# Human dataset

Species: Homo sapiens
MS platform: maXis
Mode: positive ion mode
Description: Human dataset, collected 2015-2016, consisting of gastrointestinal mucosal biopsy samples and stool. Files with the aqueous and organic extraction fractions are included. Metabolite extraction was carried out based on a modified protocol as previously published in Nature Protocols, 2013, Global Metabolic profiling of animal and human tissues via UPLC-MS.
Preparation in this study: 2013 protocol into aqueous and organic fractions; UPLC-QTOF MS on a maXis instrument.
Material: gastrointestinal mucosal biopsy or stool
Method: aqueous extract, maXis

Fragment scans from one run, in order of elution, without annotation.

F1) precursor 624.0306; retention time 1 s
477.9892 4
540.0042 10
558.0141 3
622.0281 100

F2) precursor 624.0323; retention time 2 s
477.9881 5
540.0056 11
558.0149 5
622.0282 100

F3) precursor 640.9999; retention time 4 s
133.0602 10
166.0680 10
184.9608 9
339.2164 8
362.8235 9
368.8264 10
383.2953 10
390.7968 10
391.0604 10
456.0305 10
470.3706 11
474.7185 9
478.0329 9
497.9877 8
538.0269 10
540.0195 14
558.0602 13
558.3941 13
562.0123 9
569.8379 10
582.0224 24
582.0583 10
584.9880 9
590.1161 9
602.0158 100
622.0341 9
623.0223 10
637.9786 10

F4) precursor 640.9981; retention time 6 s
224.9805 14
229.0797 13
252.9340 13
311.9514 13
312.7639 16
319.1813 13
328.9980 15
332.9482 15
333.1262 13
339.1870 13
394.9742 14
400.0055 16
429.1119 14
437.9966 13
444.7617 13
455.9829 18
499.9953 13
510.1006 16
517.9975 14
522.5366 13
523.9934 17
541.9902 18
542.9775 13
572.1348 16
602.0197 100
603.0273 24
604.0347 21
619.9669 14

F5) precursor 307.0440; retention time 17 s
110.0739 15
112.0506 21
116.0167 44
124.0227 20
130.0491 57
135.0578 19
142.0334 72
143.0398 21
144.0104 50
158.9171 18
162.0211 100
163.0229 19
170.0265 24
174.0396 37
175.0426 21
177.0319 27
179.0465 32
180.9064 17
185.0400 30
186.9126 15
219.0179 38
231.0424 15
233.0572 35
237.0301 23
245.0589 16
255.0321 27
257.0806 26
267.9779 16

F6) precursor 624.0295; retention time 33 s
477.9876 5
540.0043 13
558.0134 5
622.0278 100
624.0287 3

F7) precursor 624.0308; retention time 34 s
393.9684 3
477.9866 6
540.0047 13
558.0145 3
622.0279 100

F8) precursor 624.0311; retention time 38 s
455.9873 3
475.9922 4
477.9906 4
540.0056 13
558.0159 5
622.0284 100

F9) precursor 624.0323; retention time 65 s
477.9871 4
540.0059 12
558.0137 4
622.0284 100

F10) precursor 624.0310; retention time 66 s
393.9686 4
477.9866 4
540.0037 12
558.0140 3
622.0286 100

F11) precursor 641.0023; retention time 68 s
158.9694 13
188.0102 14
202.0014 16
205.2161 17
269.9879 12
277.0612 16
290.0060 12
298.9916 12
313.9231 14
351.8609 12
384.3555 15
396.7245 13
451.9088 13
477.9895 19
480.0890 12
494.5517 13
500.9723 15
524.1758 13
533.8112 13
560.9413 12
571.1404 17
582.0060 14
595.2714 13
602.0143 100
603.0126 19
622.0352 13
638.5775 13
640.9996 13

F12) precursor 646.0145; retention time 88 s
152.0539 9
185.0908 7
229.9391 7
319.1884 8
323.2226 7
339.2127 7
340.4234 8
354.9325 6
391.1666 8
393.9703 9
395.8251 7
403.3761 9
435.9830 7
473.0548 7
475.1349 7
492.2705 9
492.8182 11
512.7877 7
519.7930 7
525.7440 7
528.7330 8
541.8791 7
546.5637 12
552.0305 6
576.0546 7
597.1909 8
622.0351 21
644.0092 100

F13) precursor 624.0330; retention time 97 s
393.9687 3
477.9883 4
540.0035 11
558.0156 4
622.0286 100

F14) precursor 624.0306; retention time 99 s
475.9916 3
477.9884 4
540.0034 11
558.0145 4
622.0281 100

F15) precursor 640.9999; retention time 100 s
105.9841 14
129.1091 14
146.9644 15
167.9970 16
185.0284 13
214.0213 13
270.9202 15
287.9792 16
302.8166 13
319.2025 15
352.0213 16
371.4338 17
374.9632 15
393.9677 18
430.3991 16
430.9649 17
440.9127 16
453.9967 14
456.9798 18
468.2061 13
474.0118 15
518.4727 19
519.9985 15
544.2117 15
582.0058 29
602.0167 100
603.0261 32
622.0460 14

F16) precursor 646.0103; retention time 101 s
114.0893 7
136.0684 11
203.1882 10
219.0408 9
241.0708 7
355.8441 9
364.8201 7
365.7939 7
383.8482 8
400.1169 8
412.8806 7
443.7465 8
447.9488 7
466.8376 9
474.9482 9
478.1849 7
482.6737 7
484.7704 8
485.1999 9
497.1840 7
502.4119 7
517.1865 7
532.2717 7
532.5117 7
602.0202 14
602.9630 8
644.0087 100
644.2678 11

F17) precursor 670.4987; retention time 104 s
111.0508 15
130.0470 13
186.1210 13
248.8861 11
273.1131 12
295.1849 13
311.9056 12
330.9393 11
369.2162 13
390.9303 11
410.6674 11
445.8871 12
448.9054 16
455.9834 12
477.9903 21
481.4108 10
539.9440 11
541.0341 18
545.0709 11
564.9216 12
568.8546 12
582.0072 13
600.4926 11
602.0132 35
622.0283 100
623.0297 45
624.0285 14
625.0852 12

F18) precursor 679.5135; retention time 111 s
298.0940 7
300.9356 7
334.9084 7
361.3540 7
373.8503 8
378.9393 6
387.1815 8
392.1315 7
407.3429 7
410.3973 7
414.4796 6
423.9576 8
427.0777 8
438.0381 6
444.2707 11
451.3672 7
463.3140 6
476.0071 11
477.9848 9
501.2528 7
519.9934 7
521.0091 9
540.0023 7
601.8786 8
603.0314 9
622.0264 100
668.9753 6
677.4233 7

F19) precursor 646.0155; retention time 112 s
136.0800 10
195.0138 7
200.1359 6
201.0746 7
248.9019 7
253.0828 7
316.1237 8
321.2112 7
342.0851 7
353.1274 7
373.9696 7
381.1858 10
386.8487 7
409.3094 9
429.0872 6
437.0765 7
472.5311 7
477.5411 9
477.9805 7
483.9032 7
487.9569 10
501.0523 8
533.9214 11
538.8400 6
548.9717 8
550.8012 6
602.0349 7
644.0042 100

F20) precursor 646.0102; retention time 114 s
202.0155 9
254.9288 10
323.2583 10
334.8502 9
335.9075 12
363.8781 10
364.9647 11
378.8309 11
385.9838 10
420.8653 9
433.4849 10
433.8952 9
440.8752 10
449.1375 11
450.1335 11
462.7701 10
477.9936 11
487.2978 10
498.1075 11
503.5011 9
587.7542 10
595.0721 10
596.9427 9
602.0049 14
613.3138 10
622.0307 20
630.4809 13
644.0062 100

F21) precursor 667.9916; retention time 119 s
173.0885 4
175.0737 4
200.1078 4
207.9536 4
233.0003 4
277.8304 4
290.9116 4
352.0662 4
358.9294 4
372.9467 4
382.9676 4
410.8571 4
445.9251 4
452.7086 4
457.0807 4
475.5254 4
477.8065 4
482.8925 4
492.6856 4
502.2827 4
507.9768 4
540.0067 15
560.0177 4
571.8112 4
576.0159 4
622.0261 100
623.0270 21
624.0142 4

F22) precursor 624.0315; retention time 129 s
393.9676 4
455.9860 3
475.9894 3
477.9887 5
540.0045 13
558.0126 5
622.0284 100
624.0312 3

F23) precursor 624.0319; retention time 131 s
475.9915 3
477.9882 5
540.0059 13
558.0155 4
622.0284 100
624.0314 3

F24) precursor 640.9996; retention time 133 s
116.0814 10
119.0768 9
152.1877 10
186.9610 10
274.9450 10
294.8694 13
327.8655 10
337.2107 15
368.4176 11
378.4437 11
390.9187 10
411.7249 11
415.9802 10
455.9992 11
456.2004 11
476.8500 11
483.0106 11
506.6141 13
525.9634 16
538.0268 12
540.0057 15
557.9944 10
562.0242 27
563.2722 12
580.0309 11
602.0157 100
613.9745 13
637.9589 10

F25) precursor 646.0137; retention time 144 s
145.0621 8
172.9445 8
187.1625 12
189.0897 8
199.1124 9
220.0140 12
242.1412 8
280.9706 10
287.1086 9
310.1438 9
315.0136 9
315.1372 8
341.2428 9
386.1601 8
390.2028 9
426.6789 9
428.2137 10
433.3026 8
441.8829 11
444.1534 9
462.0170 8
493.1805 11
509.2066 8
537.2054 9
541.1288 8
543.6595 9
566.5455 9
644.0040 100

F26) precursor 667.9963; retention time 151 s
118.9921 6
136.0638 7
141.0961 6
159.0823 6
169.0098 6
195.0834 6
226.0744 6
227.0810 6
266.1428 7
279.1355 6
333.9441 6
338.8829 6
352.9518 6
420.3511 8
453.8753 6
466.8507 6
476.0000 8
496.0222 6
506.0409 7
528.9161 6
540.0048 9
579.0344 8
596.0728 6
602.0169 10
622.0246 100
623.0284 26
624.0215 8
632.5215 7

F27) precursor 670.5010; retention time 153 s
110.0777 11
136.0545 12
148.1175 9
169.0900 10
199.0646 11
249.1217 10
266.1106 9
285.1661 11
349.1780 9
375.9660 11
388.6554 14
393.9386 10
457.1360 10
464.5443 11
469.5378 12
477.9787 10
495.4061 10
524.7272 9
532.0055 10
540.0030 14
540.4114 15
542.0041 10
542.7643 11
554.5114 13
622.0253 100
623.0342 38
624.0335 11
667.7097 11

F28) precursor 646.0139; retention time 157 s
110.0715 8
187.1053 9
244.0962 8
245.1234 8
259.2304 9
339.2201 9
412.8080 9
413.1801 9
431.1676 8
440.6706 12
440.8962 9
450.9907 8
472.1549 10
482.5646 10
493.5917 8
502.8761 11
517.1399 10
538.3177 9
543.1447 8
562.8896 10
563.8156 9
586.7897 10
589.2316 9
591.7368 9
593.1707 10
602.0154 8
624.2548 8
644.0121 100

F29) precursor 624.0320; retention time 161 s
477.9873 5
540.0039 13
558.0162 4
622.0286 100

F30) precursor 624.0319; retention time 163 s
477.9876 3
540.0054 11
558.0149 4
622.0278 100

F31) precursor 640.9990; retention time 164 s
182.0493 15
305.1382 15
309.1178 12
318.9941 23
320.6729 16
323.1546 13
329.3665 12
367.1657 12
373.9621 12
395.1563 14
395.9638 12
398.2442 12
432.6898 12
455.7415 12
455.9913 16
479.0081 12
484.2756 12
502.7557 12
517.9991 26
522.9099 12
540.0101 12
562.0170 17
582.0160 28
602.0234 100
602.8704 12
603.0267 26
622.0374 17
635.9298 14

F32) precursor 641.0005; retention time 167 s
191.9852 24
198.8963 26
240.1263 29
244.1305 24
248.1647 26
260.1027 24
289.9416 24
312.1449 24
315.0984 30
380.0251 26
382.0063 24
425.1019 26
439.1721 36
451.1645 24
462.7660 30
481.2452 24
510.6853 33
531.7853 26
535.5370 26
540.0204 34
582.0219 48
600.3028 27
602.0164 100
603.0199 50
617.9741 29
622.0023 33
630.9909 27
637.9724 33

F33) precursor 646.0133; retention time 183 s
134.0861 16
143.1175 13
174.1243 13
185.1287 14
186.1212 23
199.1101 14
201.0831 18
201.1352 14
202.1202 14
205.1533 14
207.0734 18
209.0930 15
239.0573 13
320.3842 13
361.0326 13
364.1477 14
381.3724 14
383.1858 15
467.7843 14
473.3272 14
478.1068 13
497.7567 15
505.1727 13
520.1328 16
553.2281 15
602.9038 14
613.2547 14
644.0062 100

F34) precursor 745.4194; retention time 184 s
196.1048 8
230.1149 17
253.1672 13
254.1678 8
307.2101 9
315.1584 8
354.1155 9
373.0081 8
458.8695 8
461.1061 9
502.1577 8
529.1403 9
539.9951 13
577.4070 10
599.3293 9
602.0349 11
603.2465 8
617.3468 11
622.0340 17
652.3453 9
687.9219 10
690.0481 9
705.9771 11
706.0486 8
714.3065 9
722.5749 9
723.9398 9
745.4189 100

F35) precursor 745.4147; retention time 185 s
153.0729 8
158.0847 8
205.1163 9
225.1220 8
244.1366 8
253.1705 19
329.2219 8
382.2039 8
396.1894 8
399.2383 16
481.2741 15
483.2511 8
503.2924 10
542.8524 8
591.7657 9
599.3521 10
600.3337 11
617.3427 10
618.3666 8
622.0275 8
674.2413 8
701.7506 9
705.9736 10
715.3814 10
723.8823 8
728.3994 10
742.0276 8
745.4171 100

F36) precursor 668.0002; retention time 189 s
136.0800 8
152.0551 7
177.0542 8
258.1550 7
289.8805 7
305.1033 8
352.0251 8
368.7002 8
370.1117 7
373.0542 7
401.1758 7
437.1223 9
464.0211 7
477.9855 8
533.4938 9
540.0017 11
565.3097 8
573.4779 7
589.3668 8
595.7325 7
602.0311 14
604.4985 7
621.4861 7
622.0245 100
623.0153 23
624.0297 10
636.2608 9
653.6422 7

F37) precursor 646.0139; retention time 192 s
129.0973 11
136.0638 11
136.0845 12
171.0731 12
175.1185 11
185.0637 11
189.0897 11
195.1168 11
203.0692 11
203.1004 12
247.0279 11
258.9517 11
295.1395 11
299.1448 13
299.7458 12
307.6708 12
334.1369 12
383.6924 11
435.1855 12
446.2237 13
448.2819 15
464.6903 12
526.5891 11
537.2382 12
568.9831 12
569.1066 12
606.3253 11
644.0056 100

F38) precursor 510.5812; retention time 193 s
102.0538 35
110.0704 77
119.0499 18
136.0754 100
173.0905 23
175.1181 70
181.1076 25
201.0833 20
209.1026 35
238.1313 20
243.1318 21
248.1160 30
266.1227 44
269.1254 34
272.1221 18
287.1357 30
304.1602 39
337.1991 45
365.1882 37
366.1923 18
379.1800 21
408.2295 30
409.2310 19
417.2459 35
436.2272 21
488.2801 58
489.2879 25
493.2482 24

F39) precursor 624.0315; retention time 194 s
477.9873 4
540.0048 12
622.0283 100

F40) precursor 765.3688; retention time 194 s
110.0705 24
130.0857 14
164.1186 17
167.0801 13
175.1183 22
181.1067 19
209.1014 33
292.1335 17
304.1574 15
337.1951 44
363.2171 20
365.1894 17
366.1923 18
408.2318 20
417.2488 15
436.2267 25
488.2850 19
540.0157 15
540.0555 14
651.8060 24
652.2992 29
677.9651 36
687.3251 20
695.9852 20
722.9641 22
739.9647 23
745.3836 14
765.3670 100

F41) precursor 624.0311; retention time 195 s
475.9920 4
477.9878 5
540.0043 10
558.0148 4
622.0283 100

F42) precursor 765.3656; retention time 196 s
110.0710 29
164.1132 24
175.1192 25
181.1095 50
209.0993 27
226.1193 19
266.1226 30
270.1056 24
280.1407 28
295.1873 19
337.1948 45
338.2165 27
365.1907 34
408.1588 20
408.2369 30
409.2436 25
442.2303 30
477.9937 20
642.7874 19
651.8133 53
677.9703 34
695.9631 29
702.9517 20
739.9573 34
740.9790 21
745.3948 26
756.3435 41
765.3757 100

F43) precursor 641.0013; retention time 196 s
172.1264 11
175.0685 11
183.1061 13
274.9431 16
310.6734 13
324.1322 13
328.0709 12
351.9515 18
374.1872 11
377.2639 11
397.1767 11
426.1942 11
430.7381 11
440.8922 11
457.0171 15
463.7385 12
466.2018 12
468.7621 11
518.0098 11
550.8342 12
561.7289 11
562.0120 13
571.2452 12
602.0221 100
603.0224 12
619.9496 13
628.2544 12
637.9727 12

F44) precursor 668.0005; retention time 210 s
104.0527 9
110.0729 16
215.1088 14
256.1188 10
265.9935 9
272.1702 10
280.1273 9
318.0978 13
321.1578 9
330.1760 9
353.1725 9
358.6618 9
360.6962 8
368.6660 8
483.8728 10
503.2155 12
513.2792 8
517.9837 11
533.8342 9
565.3099 10
568.4891 8
579.1590 9
581.2683 10
622.0207 100
623.0262 32
638.3160 9
660.3148 10
661.6195 9

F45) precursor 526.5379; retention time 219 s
115.0844 67
129.1013 78
130.0835 50
131.0592 59
147.1157 100
187.1071 59
199.1097 77
230.1052 81
254.1130 52
258.1207 81
264.1305 50
282.1462 50
283.1467 51
313.1655 63
317.1884 57
332.1645 61
355.1126 50
368.1618 51
368.2039 51
405.1810 50
433.7462 64
440.2431 51
443.2481 76
455.0069 61
466.2491 60
478.6990 53
479.7621 62
513.3064 67

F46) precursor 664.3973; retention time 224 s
129.1022 18
136.0792 18
155.0789 17
159.0874 10
213.0965 11
217.0983 11
227.0660 10
318.1227 10
415.9687 15
423.9619 11
461.9315 12
475.0049 11
480.9702 12
517.3000 11
525.2244 10
540.0029 15
541.7958 14
572.2159 10
573.8309 11
584.5838 10
602.0226 38
602.1035 11
602.5773 12
617.2881 12
622.0319 100
623.0264 27
642.2239 11
650.2986 14

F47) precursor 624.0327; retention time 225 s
475.9927 3
477.9886 5
540.0048 13
558.0154 4
622.0284 100

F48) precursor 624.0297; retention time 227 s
477.9883 5
540.0046 11
558.0134 5
622.0286 100

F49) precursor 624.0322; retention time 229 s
393.9695 3
477.9886 4
540.0049 12
558.0157 4
622.0284 100

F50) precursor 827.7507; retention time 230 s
106.0503 11
129.1014 100
130.1042 11
159.0790 9
183.1493 14
185.0919 10
187.1437 10
195.1098 11
213.0870 32
216.1335 9
217.0833 11
226.1164 32
227.0666 12
240.0961 11
240.1325 16
243.1385 8
244.1306 24
258.1068 11
258.1414 9
313.1883 12
337.1510 8
344.1243 9
355.1576 13
442.2299 9
514.2650 9
544.2087 10
619.2999 11
827.7438 12

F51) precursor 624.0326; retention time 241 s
393.9692 3
477.9890 5
540.0041 12
558.0145 4
622.0283 100
